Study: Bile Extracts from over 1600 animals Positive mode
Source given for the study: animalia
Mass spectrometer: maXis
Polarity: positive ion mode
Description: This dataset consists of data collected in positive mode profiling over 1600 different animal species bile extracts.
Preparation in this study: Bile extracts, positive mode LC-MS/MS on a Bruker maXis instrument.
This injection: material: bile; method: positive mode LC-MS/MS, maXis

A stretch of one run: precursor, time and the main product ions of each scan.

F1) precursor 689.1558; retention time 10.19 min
w [≤ 4 %] | 431.084, 362.021, 360.026, 357.064, 356.069, 355.068, 299.060, 240.094, 239.093, 225.041, 167.054
m [4–15 %] | 361.024, 359.028
vs [> 50 %] | 689.156

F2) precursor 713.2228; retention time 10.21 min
s [15–50 %] | 711.404, 711.219, 710.275, 358.063, 239.094, 226.933, 226.905, 225.042, 184.898
vs [> 50 %] | 711.268, 709.250, 357.066, 356.060, 355.060

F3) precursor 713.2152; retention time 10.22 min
m [4–15 %] | 711.270, 710.282, 643.517, 375.071, 373.214, 357.058, 301.053, 299.076, 286.988, 252.881, 241.080, 239.094, 158.965
vs [> 50 %] | 713.208

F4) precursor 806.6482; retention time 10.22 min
w [≤ 4 %] | 621.482, 621.439, 487.199, 437.205, 167.978
m [4–15 %] | 804.212, 803.225, 668.532, 667.535, 373.204, 226.948, 158.963
s [15–50 %] | 184.075
vs [> 50 %] | 806.647

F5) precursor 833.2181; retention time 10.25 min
w [≤ 4 %] | 831.075, 362.927, 356.069, 355.064, 301.144, 299.058, 225.034, 223.069, 218.908, 216.921, 169.064
m [4–15 %] | 831.207, 226.951
vs [> 50 %] | 833.220

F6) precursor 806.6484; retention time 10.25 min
m [4–15 %] | 804.231, 804.182, 803.245, 779.179, 668.535, 667.506, 552.244, 487.221, 373.210, 301.210, 167.976
s [15–50 %] | 226.953, 184.072
vs [> 50 %] | 806.650

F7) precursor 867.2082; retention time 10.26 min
w [≤ 4 %] | 865.198, 864.749, 841.173, 839.185, 809.475, 808.502, 797.582, 591.452, 590.539, 588.544, 301.136, 158.961
m [4–15 %] | 226.954
vs [> 50 %] | 867.207

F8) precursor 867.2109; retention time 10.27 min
w [≤ 4 %] | 865.174, 863.240, 841.179, 840.186, 839.167, 809.511, 808.485, 808.444, 798.567, 301.137, 216.922, 158.955
m [4–15 %] | 226.950
vs [> 50 %] | 867.211

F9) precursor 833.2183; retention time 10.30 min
w [≤ 4 %] | 422.878, 354.892, 158.967
m [4–15 %] | 830.562, 358.994, 355.071, 299.066, 294.930, 285.009, 226.932, 213.012
s [15–50 %] | 831.208, 226.954
vs [> 50 %] | 833.216

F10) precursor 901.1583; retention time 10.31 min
m [4–15 %] | 898.977, 898.188, 868.171, 867.202, 865.086, 832.683, 226.949, 226.928, 216.927, 158.967
s [15–50 %] | 866.191, 865.187
vs [> 50 %] | 901.150, 899.147

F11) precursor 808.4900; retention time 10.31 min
m [4–15 %] | 806.532, 553.240, 487.205, 374.216, 264.271
s [15–50 %] | 487.225, 373.209, 226.949, 185.991, 184.071, 167.982, 146.982
vs [> 50 %] | 808.485, 806.643

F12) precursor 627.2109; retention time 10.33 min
w [≤ 4 %] | 393.747, 300.934, 299.189, 286.989, 218.926, 217.924, 140.974
m [4–15 %] | 367.077, 226.955, 216.922, 158.959
s [15–50 %] | 349.056, 302.144
vs [> 50 %] | 301.139

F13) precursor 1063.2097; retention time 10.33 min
m [4–15 %] | 808.508, 773.423, 694.752, 433.900, 430.927, 362.926, 357.116, 356.061, 355.064, 352.890, 301.063, 242.940
s [15–50 %] | 226.945
vs [> 50 %] | 1063.214

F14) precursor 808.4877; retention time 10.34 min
m [4–15 %] | 805.219, 622.497, 552.253, 487.211, 480.242, 226.956, 226.943, 185.987, 146.981
s [15–50 %] | 373.226, 200.948, 184.073
vs [> 50 %] | 808.477, 806.641

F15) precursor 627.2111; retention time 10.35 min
w [≤ 4 %] | 624.623, 358.373, 246.076, 176.068, 137.091, 135.008
m [4–15 %] | 350.054, 349.056, 301.094, 216.925, 158.962
s [15–50 %] | 302.143, 226.953
vs [> 50 %] | 301.141

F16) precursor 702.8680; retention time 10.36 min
w [≤ 4 %] | 700.601, 699.646, 430.912, 294.938, 286.965, 270.976, 228.958, 216.931, 135.001, 121.101
m [4–15 %] | 362.925, 227.952
s [15–50 %] | 158.961
vs [> 50 %] | 226.947

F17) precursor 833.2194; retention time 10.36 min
m [4–15 %] | 831.248, 831.192, 493.943, 355.079, 299.011, 297.071, 226.912, 218.917, 216.924, 200.956, 169.086, 158.964
s [15–50 %] | 226.954
vs [> 50 %] | 833.215

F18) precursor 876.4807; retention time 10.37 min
m [4–15 %] | 810.461, 808.232, 806.562, 693.440, 622.480, 373.202, 226.920, 167.978, 158.961
s [15–50 %] | 809.491, 807.659, 806.618, 226.954
vs [> 50 %] | 808.501

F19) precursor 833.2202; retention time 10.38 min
w [≤ 4 %] | 303.020, 171.011
m [4–15 %] | 771.502, 647.497, 355.070, 354.894, 299.060, 239.089, 218.896, 216.916, 162.034
s [15–50 %] | 831.193, 226.952
vs [> 50 %] | 833.219

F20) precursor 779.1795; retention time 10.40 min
m [4–15 %] | 775.204, 644.547, 299.081, 238.081, 158.961, 146.983
s [15–50 %] | 777.272, 776.245, 775.275, 643.525, 237.080, 226.948, 184.069
vs [> 50 %] | 779.169

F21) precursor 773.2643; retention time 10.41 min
m [4–15 %] | 771.254, 433.324, 430.915, 362.926, 300.053, 299.057, 233.158, 225.046, 184.072, 158.963, 146.979
s [15–50 %] | 237.074
vs [> 50 %] | 773.265, 226.950

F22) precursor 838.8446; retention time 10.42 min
m [4–15 %] | 836.530, 836.100, 498.906, 431.928, 294.940, 158.959
s [15–50 %] | 837.233, 836.236, 836.197, 835.221, 430.908, 362.927, 226.952
vs [> 50 %] | 836.657

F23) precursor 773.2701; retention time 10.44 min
w [≤ 4 %] | 771.287, 717.210, 181.078
m [4–15 %] | 430.919, 362.920, 299.062, 294.939, 238.083, 227.958, 184.071, 158.968
s [15–50 %] | 237.079
vs [> 50 %] | 773.270, 226.952

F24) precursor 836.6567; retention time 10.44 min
w [≤ 4 %] | 765.173
m [4–15 %] | 834.661, 833.113, 430.911, 362.935, 294.930, 227.954, 226.886, 216.919, 158.965
s [15–50 %] | 834.226, 833.228
vs [> 50 %] | 836.662, 226.949

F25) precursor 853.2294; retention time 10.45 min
m [4–15 %] | 850.297, 849.222, 430.914, 312.039, 244.974, 237.091, 218.914, 200.945, 184.076, 158.963
s [15–50 %] | 851.235, 850.238, 226.952
vs [> 50 %] | 853.234

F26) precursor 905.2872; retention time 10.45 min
m [4–15 %] | 498.901, 158.964
s [15–50 %] | 903.247, 838.672, 837.663, 685.206, 684.209, 362.925, 294.941, 245.078
vs [> 50 %] | 905.298, 836.658, 683.201, 226.951

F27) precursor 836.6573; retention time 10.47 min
m [4–15 %] | 835.130, 834.191, 834.098, 833.223, 355.074, 294.938, 227.959, 216.928
s [15–50 %] | 834.234, 430.919, 362.927, 158.965
vs [> 50 %] | 836.662, 226.952

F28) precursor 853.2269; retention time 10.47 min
m [4–15 %] | 851.285, 849.984, 849.169, 447.900, 301.133, 243.938, 188.107, 158.965
s [15–50 %] | 851.197, 850.231, 849.241, 226.954, 184.076
vs [> 50 %] | 853.230

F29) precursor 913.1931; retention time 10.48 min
w [≤ 4 %] | 362.027, 298.025
m [4–15 %] | 911.196, 910.226, 910.180, 909.260, 909.164, 357.074, 356.072, 355.072, 300.056, 223.067
s [15–50 %] | 226.954
vs [> 50 %] | 913.198

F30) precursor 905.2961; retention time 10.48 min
s [15–50 %] | 903.136, 837.667, 836.595, 685.209, 684.198, 683.209, 430.914, 362.933, 355.069, 223.062, 158.966
vs [> 50 %] | 905.292, 836.664, 226.953

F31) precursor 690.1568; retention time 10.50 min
m [4–15 %] | 431.061, 362.025, 361.020, 360.031, 359.035, 357.066, 299.043, 241.088, 239.092, 227.040, 226.948, 216.914, 158.962
vs [> 50 %] | 690.154

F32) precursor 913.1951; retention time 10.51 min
w [≤ 4 %] | 910.226, 374.082, 373.087, 361.029, 359.031, 357.063, 285.008, 225.047, 223.062
m [4–15 %] | 356.068, 355.072, 299.058, 226.947
vs [> 50 %] | 913.190

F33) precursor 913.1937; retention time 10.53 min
w [≤ 4 %] | 430.087, 373.099, 372.095, 371.099, 361.025, 359.033, 356.068, 300.058, 299.061, 226.953, 223.062
m [4–15 %] | 357.067, 355.067
vs [> 50 %] | 913.193

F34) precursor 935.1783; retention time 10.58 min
m [4–15 %] | 567.080, 543.110, 542.128, 494.065, 269.004
s [15–50 %] | 935.177, 565.077, 541.116, 493.050, 492.059, 469.097, 468.102
vs [> 50 %] | 491.062, 467.098

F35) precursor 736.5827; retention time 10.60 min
w [≤ 4 %] | 671.583, 670.447, 669.468, 668.376, 668.335, 668.163, 328.235, 200.950
m [4–15 %] | 670.598, 226.951, 158.961
s [15–50 %] | 669.595, 669.546
vs [> 50 %] | 668.590

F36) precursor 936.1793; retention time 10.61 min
m [4–15 %] | 565.080, 541.115, 494.071, 493.997
s [15–50 %] | 936.180, 668.587, 493.059, 492.060, 469.098, 468.102, 158.965
vs [> 50 %] | 491.063, 467.102, 226.949

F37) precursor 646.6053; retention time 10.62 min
w [≤ 4 %] | 629.549, 628.578, 610.592, 302.141, 301.142, 283.271, 266.266, 253.264, 211.197, 123.115
m [4–15 %] | 252.266
s [15–50 %] | 282.276, 265.271
vs [> 50 %] | 264.265

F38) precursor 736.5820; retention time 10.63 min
w [≤ 4 %] | 692.505, 673.535, 671.638, 671.591, 670.357, 669.481, 668.436, 162.046, 158.963, 135.009
m [4–15 %] | 670.599, 226.953
vs [> 50 %] | 669.593, 668.596

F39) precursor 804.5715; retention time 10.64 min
w [≤ 4 %] | 668.436, 621.489, 621.450, 552.236, 216.920, 200.956, 184.063, 167.976
m [4–15 %] | 670.598, 670.525, 226.952, 158.966
s [15–50 %] | 669.596
vs [> 50 %] | 668.594

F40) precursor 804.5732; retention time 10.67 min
m [4–15 %] | 669.525, 668.503, 622.501, 480.250, 373.219, 326.939, 270.984, 184.075, 158.965, 146.981
s [15–50 %] | 670.613, 226.951
vs [> 50 %] | 669.600, 668.596

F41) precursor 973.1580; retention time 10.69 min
m [4–15 %] | 838.659, 837.661, 837.613, 836.653, 808.474, 498.907, 362.916, 300.065, 225.068, 223.062, 158.963
s [15–50 %] | 430.909, 226.949
vs [> 50 %] | 973.164

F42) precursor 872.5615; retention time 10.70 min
m [4–15 %] | 870.200, 868.683, 808.421, 807.622, 806.632, 669.603, 669.556, 621.492, 270.977
s [15–50 %] | 808.495, 808.472, 668.585
vs [> 50 %] | 226.950, 158.964

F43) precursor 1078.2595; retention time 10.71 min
m [4–15 %] | 809.472, 808.495, 447.109, 430.907, 373.093, 362.913, 359.024, 355.072, 300.054, 294.943, 294.919, 158.962
s [15–50 %] | 226.950
vs [> 50 %] | 1078.267

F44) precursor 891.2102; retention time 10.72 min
w [≤ 4 %] | 889.231, 821.597, 820.545, 362.932, 359.031
m [4–15 %] | 822.662, 821.659, 820.659, 616.568, 356.982, 226.923, 158.965
s [15–50 %] | 226.951
vs [> 50 %] | 891.208

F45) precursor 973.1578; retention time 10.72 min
m [4–15 %] | 837.655, 836.652, 498.894, 430.916, 430.802, 355.062, 299.064, 299.041, 294.934, 216.917, 158.961
s [15–50 %] | 362.928, 226.951
vs [> 50 %] | 973.163

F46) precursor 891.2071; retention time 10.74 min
m [4–15 %] | 887.243, 826.515, 821.676, 820.592, 668.593, 359.030, 355.059, 301.136, 294.933, 239.093, 158.966
s [15–50 %] | 820.672
vs [> 50 %] | 891.210, 226.952

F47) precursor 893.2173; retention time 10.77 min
w [≤ 4 %] | 891.678, 821.669, 371.095, 357.049, 355.075, 352.893, 299.058, 225.045, 216.912
m [4–15 %] | 891.106, 158.961
s [15–50 %] | 891.211, 226.951
vs [> 50 %] | 893.220

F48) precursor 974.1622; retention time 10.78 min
m [4–15 %] | 837.652, 836.622, 634.875, 566.885, 498.889, 430.904, 362.932, 355.058, 299.061, 294.946, 223.070, 158.968
s [15–50 %] | 226.948
vs [> 50 %] | 974.163

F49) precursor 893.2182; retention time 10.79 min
w [≤ 4 %] | 891.089, 865.260, 865.195, 821.650, 420.868, 357.074, 355.075, 299.061, 294.937, 270.977
m [4–15 %] | 891.206, 226.951, 158.960
vs [> 50 %] | 893.219

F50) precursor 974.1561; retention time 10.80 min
m [4–15 %] | 838.670, 836.640, 835.462, 498.897, 362.886, 355.069, 294.942, 223.062, 216.918, 158.963
s [15–50 %] | 430.912, 362.924, 226.951
vs [> 50 %] | 974.162

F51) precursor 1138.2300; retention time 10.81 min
m [4–15 %] | 935.188, 809.498, 498.905, 432.085, 430.886, 394.251, 371.100, 362.928, 356.069, 270.982, 224.066, 184.967
s [15–50 %] | 226.949
vs [> 50 %] | 1138.231

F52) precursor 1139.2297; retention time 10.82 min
m [4–15 %] | 1137.019, 610.003, 566.893, 528.843, 491.060, 362.928, 355.060, 314.994, 294.955, 226.949, 226.928, 158.959
vs [> 50 %] | 1139.223, 1137.230

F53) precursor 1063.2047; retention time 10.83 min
m [4–15 %] | 474.824, 462.076, 444.816, 433.036, 415.043, 377.092, 374.072, 294.934, 270.989, 216.915
s [15–50 %] | 226.948
vs [> 50 %] | 1063.205

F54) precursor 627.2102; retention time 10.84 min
w [≤ 4 %] | 625.220, 340.354, 299.179, 264.261, 216.919
m [4–15 %] | 625.171, 350.052, 349.046, 301.080, 226.949, 200.944, 162.047
s [15–50 %] | 302.141
vs [> 50 %] | 301.139

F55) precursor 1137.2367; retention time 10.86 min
m [4–15 %] | 498.908, 498.879, 362.923, 359.022, 357.068, 356.022, 355.068, 312.037, 303.023, 270.978, 226.946, 225.036, 216.923
vs [> 50 %] | 1137.220

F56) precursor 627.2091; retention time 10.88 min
w [≤ 4 %] | 354.008, 245.063, 176.977, 158.974, 149.016
m [4–15 %] | 302.142, 299.190, 226.950, 216.926, 200.949, 158.958
s [15–50 %] | 349.060
vs [> 50 %] | 301.139

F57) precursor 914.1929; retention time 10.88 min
m [4–15 %] | 912.219, 911.152, 910.205, 851.680, 356.076, 355.049, 299.060, 270.986, 200.954, 167.061
s [15–50 %] | 911.220, 850.666, 226.950
vs [> 50 %] | 914.188

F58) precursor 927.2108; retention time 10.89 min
w [≤ 4 %] | 867.170, 518.838, 370.094
m [4–15 %] | 925.181, 430.888, 379.924, 362.950, 362.918, 356.065, 270.973, 216.923, 158.960
s [15–50 %] | 226.953
vs [> 50 %] | 927.208

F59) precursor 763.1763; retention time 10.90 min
w [≤ 4 %] | 431.084, 417.029, 355.066, 281.046, 225.043
m [4–15 %] | 361.028, 360.024, 359.030, 301.057, 300.059, 299.059, 239.096, 167.053
vs [> 50 %] | 763.176

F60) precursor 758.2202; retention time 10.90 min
m [4–15 %] | 503.104, 344.976, 301.057, 240.095
s [15–50 %] | 429.088, 415.037, 360.029, 355.068, 300.061, 239.094, 225.041, 167.054
vs [> 50 %] | 359.027, 299.059

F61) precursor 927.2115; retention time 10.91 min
m [4–15 %] | 925.180, 924.225, 691.187, 619.053, 421.905, 379.925, 362.915, 356.185, 329.234, 256.963, 226.915, 158.968
s [15–50 %] | 226.948
vs [> 50 %] | 927.204

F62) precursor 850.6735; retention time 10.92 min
m [4–15 %] | 848.239, 847.237, 763.137, 373.218, 373.159, 355.065, 312.949, 226.948, 216.926, 200.940, 184.079, 111.054, 101.075
vs [> 50 %] | 850.668

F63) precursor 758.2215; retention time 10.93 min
m [4–15 %] | 344.972, 301.058, 281.054
s [15–50 %] | 503.104, 429.085, 415.035, 360.026, 355.068, 300.059, 239.094, 225.041, 167.055
vs [> 50 %] | 359.026, 299.060

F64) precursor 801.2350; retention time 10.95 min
m [4–15 %] | 429.088, 416.037, 344.973, 301.060, 281.049
s [15–50 %] | 415.032, 360.027, 359.025, 355.068, 300.061, 239.094, 225.043, 167.055
vs [> 50 %] | 299.061

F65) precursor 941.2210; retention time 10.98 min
w [≤ 4 %] | 939.226, 913.205, 809.430, 805.478, 373.220, 355.066
m [4–15 %] | 809.480, 808.483, 362.915, 294.946, 226.920, 158.968
s [15–50 %] | 226.954
vs [> 50 %] | 941.224

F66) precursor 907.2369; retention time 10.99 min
m [4–15 %] | 905.212, 836.669, 835.676, 498.899, 359.031, 355.057, 298.020, 294.936, 239.095, 167.054
s [15–50 %] | 430.909, 362.920
vs [> 50 %] | 907.229, 226.951

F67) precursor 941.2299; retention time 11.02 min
w [≤ 4 %] | 938.197, 745.470, 669.614, 668.594, 430.928, 362.907, 228.958
m [4–15 %] | 809.505, 362.930, 294.937, 158.963
s [15–50 %] | 808.502, 226.952
vs [> 50 %] | 941.230

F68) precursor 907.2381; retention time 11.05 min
m [4–15 %] | 294.932, 239.094, 158.965
s [15–50 %] | 905.226, 836.679, 835.664, 430.903, 429.087, 362.925, 359.024, 355.062, 299.055
vs [> 50 %] | 907.226, 226.951

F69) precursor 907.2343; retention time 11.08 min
s [15–50 %] | 905.216, 835.681, 430.903, 430.090, 429.085, 362.927, 357.071, 355.066, 299.059, 239.082, 225.045, 158.964
vs [> 50 %] | 907.233, 226.952

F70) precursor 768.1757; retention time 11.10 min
w [≤ 4 %] | 764.923, 763.989, 630.583, 430.914, 294.925
m [4–15 %] | 766.052, 765.052, 362.923, 158.963
s [15–50 %] | 768.171, 764.179, 226.947
vs [> 50 %] | 766.177, 765.172

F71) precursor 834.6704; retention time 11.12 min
m [4–15 %] | 765.111, 764.123, 430.926, 430.893, 324.391, 294.947, 200.949
s [15–50 %] | 766.183, 765.173, 764.178, 763.159, 362.924
vs [> 50 %] | 834.670, 226.951

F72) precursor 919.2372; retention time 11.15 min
m [4–15 %] | 917.187, 915.228, 852.699, 851.700, 851.671, 851.622, 851.491, 784.461, 355.068, 306.901, 158.961
s [15–50 %] | 850.648, 226.951
vs [> 50 %] | 919.234

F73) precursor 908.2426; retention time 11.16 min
m [4–15 %] | 498.904, 359.002, 356.074, 355.060, 294.936, 239.099, 226.896, 158.961
s [15–50 %] | 906.223, 905.205, 430.912, 362.925
vs [> 50 %] | 908.237, 226.951

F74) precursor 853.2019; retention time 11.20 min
s [15–50 %] | 850.594, 447.889, 378.927, 356.065, 311.920, 300.065, 239.072, 237.080, 184.076, 158.965, 135.003
vs [> 50 %] | 851.696, 850.688, 226.953

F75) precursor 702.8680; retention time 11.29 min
w [≤ 4 %] | 430.912, 362.894, 353.221, 334.738, 297.020, 228.949, 227.954
m [4–15 %] | 362.926, 294.951, 226.897
s [15–50 %] | 158.963
vs [> 50 %] | 226.953

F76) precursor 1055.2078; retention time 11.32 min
m [4–15 %] | 543.118
s [15–50 %] | 989.216, 988.220, 987.218, 567.081, 567.055, 566.083, 542.125, 541.121, 492.062, 491.054, 468.097
vs [> 50 %] | 565.080, 467.094

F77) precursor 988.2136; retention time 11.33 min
w [≤ 4 %] | 430.085, 373.098, 372.101, 371.099, 361.025, 359.027, 357.066, 356.069, 301.060, 300.060, 299.062, 223.061
m [4–15 %] | 355.067
vs [> 50 %] | 988.211

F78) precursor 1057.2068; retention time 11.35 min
m [4–15 %] | 989.206, 568.084, 493.060
s [15–50 %] | 567.077, 543.124, 542.119, 492.059, 491.061, 469.097, 468.100
vs [> 50 %] | 566.085, 565.078, 541.119, 467.097

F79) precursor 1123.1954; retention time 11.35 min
m [4–15 %] | 1010.197, 1009.191, 991.177, 566.068, 541.120, 492.055, 467.105
s [15–50 %] | 991.217, 990.209, 565.080, 491.055
vs [> 50 %] | 989.208, 988.211, 987.221

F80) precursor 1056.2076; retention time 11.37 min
m [4–15 %] | 1010.186, 989.219, 568.080, 543.116, 492.061
s [15–50 %] | 567.073, 542.119, 541.122, 491.061, 469.099, 468.100
vs [> 50 %] | 566.078, 565.076, 467.098

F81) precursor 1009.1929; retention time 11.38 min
m [4–15 %] | 808.484, 543.098
s [15–50 %] | 567.078, 542.117, 541.110, 493.053, 491.060, 469.097, 468.099, 158.962
vs [> 50 %] | 566.081, 565.080, 467.099, 226.948

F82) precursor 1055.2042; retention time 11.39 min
m [4–15 %] | 1011.192, 1009.204, 543.111
s [15–50 %] | 568.078, 567.080, 542.116, 541.117, 492.053, 491.060, 469.098, 468.097
vs [> 50 %] | 566.081, 565.077, 467.098

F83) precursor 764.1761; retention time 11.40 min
m [4–15 %] | 623.484, 361.010, 359.031, 355.060, 239.090, 226.946, 225.040, 168.058, 150.039, 149.049
s [15–50 %] | 301.059, 299.061, 167.056
vs [> 50 %] | 764.178

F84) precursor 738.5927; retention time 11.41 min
w [≤ 4 %] | 673.616, 673.459, 672.480, 671.454, 670.477, 239.093, 221.090, 167.050, 158.968
m [4–15 %] | 672.617, 671.501, 226.956
s [15–50 %] | 671.617
vs [> 50 %] | 670.607

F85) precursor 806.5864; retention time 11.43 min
w [≤ 4 %] | 674.602, 673.624, 670.368, 487.234, 415.219, 243.942, 226.947, 146.974
m [4–15 %] | 672.613, 671.463, 552.236, 184.071
s [15–50 %] | 671.610
vs [> 50 %] | 670.608

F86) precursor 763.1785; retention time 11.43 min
m [4–15 %] | 362.024, 360.019, 359.034, 359.016, 240.096, 239.091, 168.056
s [15–50 %] | 361.028, 301.060, 300.058, 299.064, 225.042, 167.048
vs [> 50 %] | 763.173

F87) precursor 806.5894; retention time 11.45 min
w [≤ 4 %] | 674.608, 673.633, 672.548, 671.442, 670.370, 552.208, 488.200, 373.211, 184.064, 167.979, 158.965
m [4–15 %] | 672.620
s [15–50 %] | 671.620
vs [> 50 %] | 670.612

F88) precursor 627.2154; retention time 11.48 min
w [≤ 4 %] | 311.284
m [4–15 %] | 350.055, 349.014, 340.355, 301.054, 282.282, 265.269, 252.272, 222.974, 158.969
s [15–50 %] | 349.067, 302.142, 264.272
vs [> 50 %] | 301.139

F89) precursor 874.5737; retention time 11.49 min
m [4–15 %] | 872.292, 809.491, 808.370, 792.994, 671.610, 671.518, 621.464, 341.305, 226.910, 159.969
s [15–50 %] | 808.485, 670.621
vs [> 50 %] | 226.950, 158.964

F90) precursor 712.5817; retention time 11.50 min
w [≤ 4 %] | 710.144, 647.571, 647.541, 646.515, 646.424, 645.435, 644.391, 644.321, 297.105, 226.944
m [4–15 %] | 646.596, 644.476
s [15–50 %] | 645.597
vs [> 50 %] | 644.592

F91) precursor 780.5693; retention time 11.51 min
w [≤ 4 %] | 719.455, 646.503, 356.077, 298.028, 204.061, 200.953, 167.048, 146.979
m [4–15 %] | 646.597, 644.414, 226.942, 184.070
vs [> 50 %] | 645.599, 644.591
